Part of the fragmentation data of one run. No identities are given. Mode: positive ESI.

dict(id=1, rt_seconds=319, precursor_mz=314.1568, x=[81.033, 215.108, 233.119, 135.081, 147.081, 85.029, 121.065, 97.029, 165.093, 119.087, 149.096, 131.087, 187.113, 197.102, 165.054, 95.084, 159.080, 109.103], abundance=[999, 348, 318, 310, 266, 250, 189, 169, 147, 132, 118, 113, 108, 108, 100, 90, 90, 81])

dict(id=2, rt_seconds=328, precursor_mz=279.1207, x=[81.034, 85.028, 119.085, 135.080, 91.055, 147.081, 93.068, 105.070, 131.085, 97.029, 215.105, 121.064, 159.080, 145.101, 187.111, 197.094, 172.088, 107.085], abundance=[999, 813, 430, 415, 377, 343, 342, 333, 330, 310, 308, 257, 246, 219, 201, 195, 184, 175])

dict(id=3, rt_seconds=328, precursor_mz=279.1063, x=[81.034, 85.028, 97.029, 135.079, 147.079, 119.086, 215.107, 91.055, 187.114, 121.062, 105.070, 93.070, 169.099, 159.117, 143.087, 131.084, 145.101, 173.100], abundance=[999, 763, 439, 429, 395, 318, 296, 285, 244, 213, 203, 197, 184, 176, 154, 145, 145, 123])

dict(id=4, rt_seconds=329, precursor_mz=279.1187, x=[85.028, 81.033, 147.080, 97.028, 91.054, 105.069, 119.085, 215.109, 93.070, 135.082, 159.115, 121.066, 131.086, 187.111, 159.080, 117.069, 143.089, 169.099], abundance=[999, 890, 478, 432, 424, 355, 300, 254, 251, 213, 200, 178, 174, 172, 158, 146, 138, 128])

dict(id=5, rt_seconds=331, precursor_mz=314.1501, x=[81.034, 233.119, 135.082, 215.106, 147.080, 187.112, 85.029, 121.066, 97.029, 119.086, 91.054, 165.090, 177.088, 165.054, 109.102, 261.113, 169.101, 159.080], abundance=[999, 389, 332, 281, 222, 192, 183, 170, 158, 150, 114, 113, 113, 109, 106, 104, 103, 97])

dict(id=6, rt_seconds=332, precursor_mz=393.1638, x=[312.122, 286.143, 313.124, 214.087, 268.134, 177.090, 287.140, 330.131, 358.130, 294.114, 215.089, 148.039, 195.099, 242.118, 159.083, 134.060, 206.043, 199.081], abundance=[999, 648, 244, 231, 199, 194, 189, 180, 146, 140, 138, 135, 116, 104, 100, 96, 96, 93])

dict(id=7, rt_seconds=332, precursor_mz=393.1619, x=[312.124, 286.144, 313.125, 214.083, 358.128, 177.092, 195.102, 294.119, 159.080, 148.039, 287.148, 215.092, 242.117, 108.045, 268.123, 330.139, 206.046, 260.130], abundance=[999, 698, 215, 206, 189, 188, 188, 185, 176, 136, 131, 128, 114, 105, 102, 101, 100, 81])

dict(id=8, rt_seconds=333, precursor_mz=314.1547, x=[81.034, 135.080, 215.106, 233.117, 147.081, 165.090, 187.112, 85.029, 119.085, 177.092, 159.082, 97.028, 121.062, 91.054, 261.112, 131.085, 93.070, 159.116], abundance=[999, 454, 425, 317, 264, 222, 190, 173, 159, 153, 140, 134, 127, 125, 124, 113, 106, 100])

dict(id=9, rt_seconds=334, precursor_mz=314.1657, x=[81.033, 135.080, 215.107, 85.027, 147.081, 233.116, 187.113, 119.084, 97.028, 121.064, 159.080, 91.054, 149.097, 159.115, 197.095, 177.092, 131.087, 165.086], abundance=[999, 498, 402, 197, 196, 191, 173, 172, 171, 161, 136, 126, 125, 123, 112, 106, 104, 100])

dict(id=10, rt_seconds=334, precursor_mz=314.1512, x=[81.033, 135.081, 233.116, 215.106, 187.111, 119.085, 147.080, 165.090, 85.028, 121.065, 97.028, 159.079, 91.054, 131.087, 261.112, 197.095, 149.094, 177.090], abundance=[999, 466, 286, 279, 218, 207, 201, 199, 176, 156, 153, 148, 129, 126, 120, 120, 110, 105])

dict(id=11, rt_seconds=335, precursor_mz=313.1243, x=[81.034, 135.080, 215.107, 233.116, 121.064, 187.111, 147.081, 177.092, 85.029, 97.028, 165.091, 119.088, 159.078, 91.054, 165.053, 109.101, 195.100, 197.098], abundance=[999, 449, 299, 277, 206, 196, 187, 178, 178, 169, 165, 156, 144, 135, 110, 109, 96, 90])

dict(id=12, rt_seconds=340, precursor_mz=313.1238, x=[81.033, 135.080, 233.117, 215.108, 147.081, 159.081, 177.091, 97.029, 131.088, 119.085, 165.089, 187.115, 85.028, 121.065, 91.053, 149.095, 165.054, 197.098], abundance=[999, 568, 429, 424, 368, 336, 320, 272, 251, 246, 238, 217, 201, 199, 193, 193, 157, 150])

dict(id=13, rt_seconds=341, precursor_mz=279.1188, x=[85.028, 81.033, 119.086, 135.082, 147.080, 121.065, 97.030, 91.055, 215.107, 105.070, 131.087, 93.071, 159.115, 243.099, 117.069, 159.084, 172.093, 187.112], abundance=[999, 945, 583, 492, 446, 352, 348, 302, 259, 252, 249, 220, 209, 165, 163, 147, 145, 141])

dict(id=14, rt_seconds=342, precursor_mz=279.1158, x=[81.033, 85.029, 91.055, 147.080, 135.080, 97.029, 121.064, 119.086, 215.106, 105.069, 131.087, 169.099, 187.112, 93.069, 159.080, 145.098, 159.118, 172.088], abundance=[999, 834, 323, 316, 311, 302, 300, 285, 256, 246, 233, 196, 195, 173, 172, 150, 150, 144])

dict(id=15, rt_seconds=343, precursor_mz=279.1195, x=[81.033, 85.028, 97.030, 135.080, 119.086, 91.054, 147.080, 215.109, 121.064, 93.071, 145.100, 187.111, 105.070, 79.053, 131.086, 109.103, 169.100, 197.101], abundance=[999, 958, 585, 509, 509, 468, 384, 332, 315, 284, 258, 248, 239, 227, 224, 205, 201, 181])

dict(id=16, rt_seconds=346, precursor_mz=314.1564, x=[81.034, 135.081, 215.107, 233.118, 147.080, 187.111, 159.080, 149.096, 121.063, 119.087, 97.029, 165.092, 85.027, 261.111, 131.086, 91.053, 177.090, 109.101], abundance=[999, 601, 377, 361, 285, 256, 249, 222, 220, 214, 209, 207, 194, 164, 161, 153, 145, 120])

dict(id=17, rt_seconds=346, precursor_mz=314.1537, x=[81.034, 135.081, 215.106, 147.081, 233.117, 119.085, 97.029, 187.113, 131.085, 177.091, 149.096, 121.063, 165.089, 85.028, 159.082, 91.054, 159.117, 261.112], abundance=[999, 481, 371, 325, 310, 305, 290, 250, 248, 208, 205, 187, 185, 167, 165, 130, 101, 100])

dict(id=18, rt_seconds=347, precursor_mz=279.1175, x=[81.033, 85.028, 91.054, 147.080, 97.028, 119.085, 121.064, 135.080, 105.070, 215.106, 93.070, 169.100, 131.086, 159.079, 187.111, 172.089, 145.101, 197.097], abundance=[999, 946, 430, 428, 399, 359, 331, 328, 323, 297, 297, 243, 233, 189, 185, 174, 173, 172])

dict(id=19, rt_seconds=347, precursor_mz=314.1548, x=[81.033, 135.081, 215.107, 147.079, 119.085, 97.028, 233.120, 187.111, 131.086, 177.089, 159.081, 91.056, 165.090, 121.065, 85.027, 149.094, 173.097, 165.054], abundance=[999, 406, 405, 332, 305, 303, 293, 261, 216, 199, 198, 190, 187, 179, 162, 161, 154, 150])

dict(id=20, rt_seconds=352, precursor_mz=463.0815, x=[287.054, 288.060, 303.048, 257.049, 289.063], abundance=[999, 150, 126, 29, 24])

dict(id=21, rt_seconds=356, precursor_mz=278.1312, x=[81.034, 85.028, 119.085, 97.029, 135.081, 91.054, 215.110, 93.071, 121.065, 147.081, 131.085, 105.070, 159.120, 197.096, 145.100, 159.082, 243.101, 169.104], abundance=[999, 823, 517, 433, 407, 338, 326, 283, 275, 265, 247, 210, 177, 171, 167, 156, 154, 141])

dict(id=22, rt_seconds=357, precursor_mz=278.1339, x=[81.033, 85.028, 119.084, 147.081, 97.028, 135.080, 91.055, 105.069, 215.106, 159.084, 121.063, 159.115, 93.071, 131.086, 187.113, 107.084, 109.101, 197.093], abundance=[999, 771, 519, 440, 375, 369, 365, 332, 322, 258, 236, 233, 219, 212, 192, 187, 177, 159])

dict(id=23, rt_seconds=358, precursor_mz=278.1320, x=[85.028, 81.033, 97.028, 215.109, 147.080, 135.081, 119.085, 91.054, 131.085, 121.067, 159.080, 159.114, 93.071, 105.070, 172.089, 143.086, 243.105, 177.090], abundance=[999, 950, 443, 392, 369, 367, 356, 323, 322, 321, 301, 279, 272, 241, 204, 192, 178, 176])

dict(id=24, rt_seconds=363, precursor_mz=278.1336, x=[81.033, 159.079, 85.028, 82.028, 97.028, 131.086, 119.085, 91.054, 147.079, 242.121, 135.080, 160.087, 214.124, 149.096, 169.099, 177.089, 79.054, 105.069], abundance=[999, 971, 757, 684, 628, 616, 530, 504, 448, 389, 369, 355, 349, 343, 321, 318, 312, 288])

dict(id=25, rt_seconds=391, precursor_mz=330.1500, x=[95.049, 177.090, 195.100, 259.095, 159.079, 131.084, 149.097, 201.092, 85.065, 213.092, 241.092, 97.027, 231.102, 185.093, 277.105, 249.115, 203.106, 167.080], abundance=[999, 978, 829, 625, 548, 516, 457, 440, 426, 401, 388, 356, 322, 286, 211, 208, 205, 198])

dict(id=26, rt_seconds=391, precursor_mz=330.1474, x=[95.049, 177.092, 195.101, 259.099, 201.089, 149.096, 131.085, 97.028, 241.086, 159.083, 85.066, 213.092, 231.099, 135.079, 249.111, 133.104, 175.083, 203.111], abundance=[999, 923, 776, 776, 595, 495, 434, 424, 390, 330, 303, 258, 227, 209, 185, 180, 178, 176])

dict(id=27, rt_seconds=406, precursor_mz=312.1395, x=[147.081, 259.097, 97.028, 165.091, 241.084, 213.095, 185.094, 181.049, 119.086, 91.054, 109.102, 260.098, 175.076, 231.099, 165.052, 183.063, 81.033, 95.088], abundance=[999, 978, 764, 533, 524, 471, 446, 430, 355, 354, 304, 231, 229, 227, 216, 216, 197, 196])

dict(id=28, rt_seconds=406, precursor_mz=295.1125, x=[97.028, 147.081, 213.092, 119.085, 259.097, 185.096, 91.054, 109.100, 241.086, 81.034, 165.093, 175.072, 95.048, 123.045, 195.082, 231.101, 105.070, 183.066], abundance=[999, 758, 480, 416, 410, 405, 336, 331, 311, 176, 171, 151, 147, 147, 143, 136, 131, 131])

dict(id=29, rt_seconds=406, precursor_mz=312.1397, x=[259.095, 147.079, 165.090, 97.027, 241.086, 213.091, 119.084, 181.049, 231.105, 185.095, 183.067, 81.032, 109.100, 175.074, 91.056, 277.110, 165.052, 260.103], abundance=[999, 973, 697, 695, 580, 574, 436, 417, 329, 326, 304, 284, 283, 262, 230, 230, 222, 210])

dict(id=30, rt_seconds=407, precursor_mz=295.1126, x=[147.080, 97.029, 119.085, 213.091, 91.054, 185.096, 259.096, 109.101, 241.085, 105.069, 175.075, 165.091, 81.033, 157.101, 183.065, 195.082, 231.102, 148.084], abundance=[999, 930, 607, 559, 434, 393, 384, 262, 248, 208, 205, 184, 160, 159, 154, 148, 138, 135])

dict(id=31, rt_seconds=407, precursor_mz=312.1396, x=[259.095, 97.028, 147.081, 241.086, 165.092, 213.091, 119.084, 185.093, 91.055, 175.074, 277.109, 81.034, 231.102, 109.102, 260.099, 161.062, 183.065, 193.086], abundance=[999, 665, 652, 539, 538, 484, 464, 339, 306, 300, 244, 226, 225, 211, 204, 165, 160, 131])

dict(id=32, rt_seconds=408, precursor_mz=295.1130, x=[97.028, 147.080, 213.092, 119.086, 259.096, 91.054, 185.097, 109.102, 165.091, 175.074, 241.087, 231.102, 123.044, 105.070, 81.033, 195.083, 157.102, 111.008], abundance=[999, 881, 520, 518, 418, 398, 334, 249, 224, 224, 214, 181, 173, 154, 144, 137, 136, 134])

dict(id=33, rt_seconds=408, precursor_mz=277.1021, x=[111.008, 147.082, 97.028, 213.091, 185.095, 119.086, 175.076, 91.053, 259.099, 105.070, 195.079, 133.064, 95.012, 157.102, 167.083, 137.060, 109.102, 231.096], abundance=[999, 688, 671, 526, 421, 386, 386, 361, 302, 272, 253, 231, 204, 165, 162, 155, 152, 148])

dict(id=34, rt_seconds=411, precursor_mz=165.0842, x=[91.054, 92.059, 119.085, 117.070, 103.057, 89.037, 67.055, 79.055, 93.068, 65.037, 77.040, 81.070, 90.047, 104.068, 119.044, 109.104, 137.088, 95.046], abundance=[999, 193, 169, 169, 156, 150, 142, 100, 78, 77, 73, 70, 66, 60, 56, 53, 39, 38])

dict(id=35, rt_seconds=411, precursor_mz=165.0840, x=[91.055, 103.053, 119.085, 77.039, 93.069, 79.051, 89.037, 117.069, 152.065, 65.037, 67.054, 104.061, 115.058, 92.060, 81.067, 109.110, 95.011, 119.048], abundance=[999, 206, 183, 134, 130, 126, 117, 95, 75, 71, 66, 62, 59, 57, 50, 49, 45, 45])

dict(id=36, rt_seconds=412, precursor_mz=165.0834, x=[91.054, 79.055, 119.084, 117.069, 77.040, 81.073, 104.062, 103.053, 115.053, 93.070, 67.055, 152.063, 109.100, 89.038, 132.058, 118.076, 128.061, 97.029], abundance=[999, 225, 188, 172, 149, 149, 141, 127, 124, 96, 95, 85, 84, 83, 74, 64, 59, 56])

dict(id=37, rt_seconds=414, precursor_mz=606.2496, x=[295.117, 312.143, 277.107, 296.120, 293.103, 313.145, 278.112, 259.094, 314.091, 165.089, 181.052, 297.118, 294.107, 233.126], abundance=[999, 539, 254, 185, 132, 100, 46, 34, 32, 30, 30, 27, 22, 20])

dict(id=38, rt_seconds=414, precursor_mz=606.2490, x=[295.118, 312.144, 277.108, 293.102, 296.122, 313.145, 314.092, 278.110, 259.097, 294.110, 181.052, 233.118, 183.067, 297.118], abundance=[999, 576, 313, 154, 134, 87, 52, 49, 42, 37, 34, 27, 21, 21])

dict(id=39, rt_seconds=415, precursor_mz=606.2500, x=[295.117, 312.145, 277.107, 296.120, 293.102, 313.148, 278.113, 181.049, 259.097, 294.106, 311.111, 314.088, 297.120], abundance=[999, 529, 426, 177, 125, 89, 57, 42, 42, 24, 24, 22, 21])

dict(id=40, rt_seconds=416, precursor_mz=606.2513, x=[295.118, 277.106, 312.144, 296.121, 293.104, 278.112, 313.145, 259.096, 297.128, 181.049], abundance=[999, 592, 520, 139, 96, 93, 92, 33, 32, 23])

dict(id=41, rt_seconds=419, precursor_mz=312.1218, x=[259.097, 147.081, 97.030, 213.089, 165.089, 241.086, 119.084, 175.074, 231.103, 91.053, 185.095, 260.103, 277.104, 183.063, 109.101, 193.086, 137.059, 157.100], abundance=[999, 489, 428, 419, 414, 401, 348, 319, 273, 233, 211, 211, 200, 156, 138, 124, 122, 121])

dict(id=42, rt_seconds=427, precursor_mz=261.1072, x=[121.065, 91.055, 105.069, 83.050, 145.101, 77.038, 93.068, 107.050, 79.054, 187.111, 109.063, 154.078, 197.096, 169.104, 182.074, 158.073, 159.116, 149.061], abundance=[999, 620, 562, 466, 380, 377, 372, 372, 362, 342, 286, 279, 256, 235, 232, 230, 220, 215])

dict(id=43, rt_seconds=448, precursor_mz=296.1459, x=[243.102, 197.098, 167.073, 215.108, 97.027, 169.101, 213.094, 125.060, 147.081, 187.111, 225.097, 149.056, 244.097, 199.112, 125.025, 185.097, 147.045, 226.097], abundance=[999, 535, 530, 528, 466, 327, 285, 247, 247, 230, 224, 185, 185, 166, 162, 159, 157, 153])

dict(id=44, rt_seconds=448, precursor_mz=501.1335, x=[147.043, 163.040, 148.043, 287.125, 268.214, 164.039, 420.112, 85.060, 320.674], abundance=[999, 434, 153, 52, 40, 39, 37, 32, 31])

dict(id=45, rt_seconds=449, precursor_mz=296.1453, x=[197.097, 243.103, 167.071, 215.106, 169.101, 225.092, 261.111, 97.028, 244.106, 187.111, 125.060, 213.093, 185.096, 198.103, 216.110, 143.082, 105.072, 241.090], abundance=[999, 958, 753, 677, 653, 573, 446, 380, 361, 330, 328, 246, 227, 206, 178, 175, 147, 142])

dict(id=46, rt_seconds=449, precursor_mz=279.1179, x=[169.100, 197.097, 243.101, 215.107, 97.030, 225.092, 95.014, 187.111, 182.073, 143.085, 105.068, 125.059, 184.085, 167.073, 198.097, 121.065, 159.080, 171.111], abundance=[999, 889, 587, 435, 415, 331, 300, 295, 287, 286, 261, 250, 210, 209, 199, 194, 176, 173])

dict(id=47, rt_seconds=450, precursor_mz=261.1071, x=[95.013, 97.028, 169.098, 105.067, 133.065, 147.077, 197.097, 91.054, 79.051, 143.082, 135.086, 142.074, 243.101, 144.086, 179.083, 215.111, 119.090, 187.110], abundance=[999, 185, 160, 150, 138, 131, 128, 106, 101, 101, 100, 98, 98, 83, 79, 79, 76, 70])

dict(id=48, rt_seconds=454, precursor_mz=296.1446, x=[243.102, 95.013, 197.096, 215.107, 167.070, 225.093, 169.101, 261.112, 244.107, 97.028, 125.059, 133.063, 187.111, 171.114, 198.101, 199.109, 175.074, 147.082], abundance=[999, 598, 443, 321, 282, 265, 237, 185, 181, 171, 105, 98, 92, 92, 83, 78, 75, 74])

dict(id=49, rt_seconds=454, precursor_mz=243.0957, x=[95.013, 105.070, 147.079, 119.084, 175.075, 197.096, 91.056, 225.093, 141.073, 169.102, 179.084, 129.068, 182.075, 96.018, 133.060, 154.078, 79.051, 215.105], abundance=[999, 219, 122, 104, 103, 71, 70, 68, 67, 66, 64, 55, 51, 48, 43, 42, 39, 39])

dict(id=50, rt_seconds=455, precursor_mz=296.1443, x=[243.102, 95.012, 197.096, 215.106, 225.093, 169.101, 167.070, 244.106, 261.112, 97.028, 175.074, 147.079, 187.109, 125.061, 105.070, 199.109, 198.100, 187.071], abundance=[999, 800, 401, 271, 257, 250, 210, 151, 149, 141, 125, 97, 86, 81, 73, 70, 69, 66])

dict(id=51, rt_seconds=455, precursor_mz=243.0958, x=[95.013, 105.070, 147.081, 119.087, 133.067, 197.097, 175.075, 169.102, 182.072, 154.077, 225.086, 96.016, 145.066, 179.085, 117.070, 159.079, 181.067, 183.078], abundance=[999, 196, 120, 98, 88, 66, 61, 56, 56, 52, 49, 42, 42, 41, 35, 33, 33, 32])

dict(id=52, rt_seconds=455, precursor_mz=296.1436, x=[243.102, 95.013, 197.095, 215.106, 225.092, 169.101, 167.072, 97.027, 244.106, 175.076, 261.109, 187.108, 105.070, 147.080, 125.059, 133.066, 151.075, 69.032], abundance=[999, 810, 374, 355, 268, 260, 248, 229, 185, 181, 178, 139, 105, 100, 95, 95, 88, 86])

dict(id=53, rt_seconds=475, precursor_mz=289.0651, x=[153.018, 163.039, 154.017, 135.044, 164.042, 145.027, 179.029, 117.033, 187.036, 123.042, 111.004, 139.038, 111.041, 175.097, 205.067, 247.055], abundance=[999, 597, 119, 102, 98, 93, 65, 62, 36, 34, 30, 26, 23, 21, 21, 21])

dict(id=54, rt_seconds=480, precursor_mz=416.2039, x=[195.101, 177.090, 159.081, 121.065, 85.064, 380.182, 398.187, 204.105, 133.098, 196.109, 149.096, 178.098, 202.084, 362.176, 228.104, 131.084, 216.102, 81.069], abundance=[999, 877, 362, 352, 290, 272, 261, 250, 201, 175, 168, 137, 130, 105, 101, 92, 87, 80])

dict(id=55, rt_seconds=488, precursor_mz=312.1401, x=[95.049, 177.091, 201.091, 195.101, 159.081, 149.097, 259.096, 131.085, 85.063, 97.030, 93.070, 105.071, 213.089, 133.102, 185.100, 231.100, 241.085, 91.053], abundance=[999, 788, 721, 569, 515, 439, 425, 408, 374, 361, 290, 270, 255, 252, 243, 238, 234, 189])

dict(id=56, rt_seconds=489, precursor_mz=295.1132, x=[97.028, 131.086, 177.091, 95.049, 159.081, 201.092, 149.096, 173.094, 91.052, 213.089, 93.072, 195.097, 185.099, 105.070, 259.094, 85.065, 121.065, 161.094], abundance=[999, 959, 827, 725, 666, 630, 464, 435, 403, 364, 351, 314, 279, 265, 249, 247, 235, 216])

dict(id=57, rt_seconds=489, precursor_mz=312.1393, x=[177.091, 95.049, 201.090, 159.080, 131.086, 195.101, 97.028, 149.097, 259.097, 85.065, 213.091, 133.102, 185.096, 231.101, 241.083, 173.097, 147.079, 93.071], abundance=[999, 980, 668, 633, 575, 499, 484, 454, 415, 341, 295, 257, 238, 214, 202, 190, 172, 172])

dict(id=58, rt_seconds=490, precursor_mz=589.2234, x=[195.101, 277.107, 259.096, 295.118, 177.090, 85.064, 377.124, 207.102, 183.068, 231.101, 159.081, 196.105, 278.110, 241.088, 203.109, 260.098, 95.048, 149.096], abundance=[999, 696, 527, 329, 321, 239, 182, 168, 144, 119, 116, 107, 103, 92, 78, 74, 73, 70])

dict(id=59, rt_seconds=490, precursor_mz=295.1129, x=[131.086, 95.049, 177.092, 97.029, 201.092, 159.080, 149.096, 91.054, 105.070, 185.096, 133.100, 195.100, 213.091, 85.065, 173.096, 157.102, 145.100, 93.069], abundance=[999, 900, 841, 759, 699, 636, 534, 318, 315, 314, 294, 292, 291, 286, 256, 234, 228, 210])

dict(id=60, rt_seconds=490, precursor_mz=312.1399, x=[95.049, 177.091, 159.081, 201.092, 97.028, 131.085, 149.096, 195.101, 259.097, 213.091, 85.064, 185.096, 231.102, 241.085, 133.102, 93.069, 173.095, 203.106], abundance=[999, 812, 534, 532, 491, 430, 416, 375, 358, 335, 294, 240, 191, 191, 182, 163, 155, 150])

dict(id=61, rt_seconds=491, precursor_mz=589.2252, x=[195.101, 277.108, 259.095, 295.118, 177.091, 85.064, 377.123, 183.065, 231.100, 241.086, 196.106, 159.080, 207.102, 278.111, 260.099, 213.092, 95.050, 149.097], abundance=[999, 705, 481, 341, 264, 231, 209, 149, 134, 123, 120, 120, 112, 107, 78, 76, 66, 64])

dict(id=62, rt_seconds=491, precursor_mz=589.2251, x=[195.101, 277.108, 259.097, 295.116, 177.091, 85.065, 183.065, 377.123, 207.102, 196.104, 159.080, 231.101, 278.110, 241.084, 260.098, 203.108, 249.114, 95.049], abundance=[999, 609, 388, 321, 290, 221, 170, 165, 126, 121, 111, 101, 96, 94, 76, 75, 66, 61])

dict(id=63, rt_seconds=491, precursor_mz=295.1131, x=[131.085, 95.049, 201.090, 97.028, 177.091, 159.080, 149.096, 185.096, 133.100, 91.054, 195.100, 85.064, 213.092, 173.097, 105.071, 157.102, 145.101, 93.071], abundance=[999, 888, 828, 810, 805, 695, 601, 408, 340, 329, 305, 284, 281, 268, 247, 227, 219, 192])

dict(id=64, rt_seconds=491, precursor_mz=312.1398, x=[95.049, 177.091, 159.081, 201.091, 131.085, 97.028, 195.101, 259.097, 149.096, 85.065, 133.101, 213.091, 185.096, 241.085, 173.096, 231.102, 161.059, 203.104], abundance=[999, 929, 638, 624, 559, 552, 528, 465, 446, 371, 313, 302, 278, 211, 209, 172, 165, 150])

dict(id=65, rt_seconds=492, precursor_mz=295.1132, x=[95.049, 131.086, 97.029, 177.091, 201.092, 159.080, 149.096, 185.096, 85.064, 133.100, 91.054, 93.070, 195.101, 145.102, 105.070, 173.096, 213.090, 147.081], abundance=[999, 945, 912, 853, 813, 771, 739, 374, 344, 340, 301, 286, 264, 261, 257, 249, 226, 218])

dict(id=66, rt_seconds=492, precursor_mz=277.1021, x=[201.092, 97.028, 145.101, 185.095, 173.095, 213.093, 157.100, 85.030, 142.076, 143.084, 91.056, 159.078, 147.080, 131.087, 259.092, 93.071, 175.080, 195.078], abundance=[999, 558, 379, 378, 368, 284, 242, 213, 207, 190, 190, 185, 185, 181, 162, 156, 154, 150])

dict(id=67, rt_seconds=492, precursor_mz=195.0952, x=[91.054, 131.084, 105.069, 149.099, 97.028, 129.068, 116.063, 93.070, 107.083, 115.057, 69.033, 79.054, 147.081, 92.060, 95.047, 103.053, 67.056, 121.067], abundance=[999, 501, 362, 349, 327, 266, 261, 213, 192, 151, 150, 150, 105, 102, 94, 94, 87, 85])

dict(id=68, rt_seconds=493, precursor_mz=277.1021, x=[201.092, 97.028, 185.097, 173.096, 147.080, 91.055, 213.088, 105.069, 259.095, 85.028, 155.086, 145.103, 241.093, 121.064, 119.084, 195.078, 143.085, 157.102], abundance=[999, 622, 436, 376, 336, 307, 292, 271, 237, 236, 191, 189, 185, 184, 173, 166, 162, 151])

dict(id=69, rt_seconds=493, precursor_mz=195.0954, x=[91.055, 131.087, 105.069, 97.028, 116.062, 93.069, 79.056, 107.087, 69.033, 103.053, 115.053, 149.098, 97.061, 121.099, 129.076, 122.107, 77.040, 130.078], abundance=[999, 711, 459, 364, 333, 313, 253, 208, 174, 155, 153, 143, 135, 132, 129, 124, 121, 110])

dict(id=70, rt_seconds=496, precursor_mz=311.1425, x=[177.091, 95.049, 195.102, 159.081, 97.028, 201.092, 131.087, 149.096, 259.097, 85.064, 213.090, 185.096, 133.101, 173.095, 231.100, 241.084, 93.069, 121.064], abundance=[999, 996, 635, 623, 600, 600, 527, 500, 487, 396, 352, 331, 263, 261, 259, 254, 228, 196])

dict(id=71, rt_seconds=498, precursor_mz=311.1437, x=[177.091, 149.095, 95.049, 201.089, 97.029, 131.086, 159.080, 259.097, 195.102, 213.092, 93.071, 185.094, 85.063, 133.101, 111.043, 121.101, 121.066, 173.097], abundance=[999, 934, 905, 816, 677, 648, 640, 523, 459, 328, 301, 293, 264, 264, 233, 216, 199, 196])

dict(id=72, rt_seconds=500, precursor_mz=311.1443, x=[177.091, 195.101, 149.096, 159.080, 131.086, 85.064, 95.049, 97.029, 201.091, 93.069, 133.102, 121.100, 213.092, 259.094, 79.054, 231.102, 241.083, 185.096], abundance=[999, 608, 487, 468, 389, 380, 268, 249, 188, 175, 143, 134, 131, 119, 116, 114, 107, 98])

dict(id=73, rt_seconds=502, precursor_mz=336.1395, x=[177.092, 159.080, 142.049, 101.024, 131.086, 149.096, 290.138, 97.031, 336.144, 195.104, 85.064, 124.039, 97.063, 133.102, 178.090, 224.090, 100.042, 96.045], abundance=[999, 944, 865, 684, 672, 637, 590, 587, 480, 428, 382, 304, 277, 270, 233, 224, 182, 148])

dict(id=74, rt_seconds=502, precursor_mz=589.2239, x=[195.101, 377.123, 177.091, 277.107, 85.064, 259.097, 196.106, 183.065, 295.119, 159.081, 378.124, 149.096, 278.108, 131.087, 219.100, 241.085, 260.099, 395.136], abundance=[999, 241, 207, 201, 180, 123, 111, 109, 101, 59, 53, 49, 44, 40, 37, 32, 30, 27])

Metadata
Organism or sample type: Eremophila saligna
Instrument: micrOTOF-Q II
Study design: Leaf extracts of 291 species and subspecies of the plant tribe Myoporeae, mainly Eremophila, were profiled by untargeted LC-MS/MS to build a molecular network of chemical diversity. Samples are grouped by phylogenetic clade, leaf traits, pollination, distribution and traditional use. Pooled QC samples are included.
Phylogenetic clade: ag
Setting: eremean
Material: leaf extract
Dataset: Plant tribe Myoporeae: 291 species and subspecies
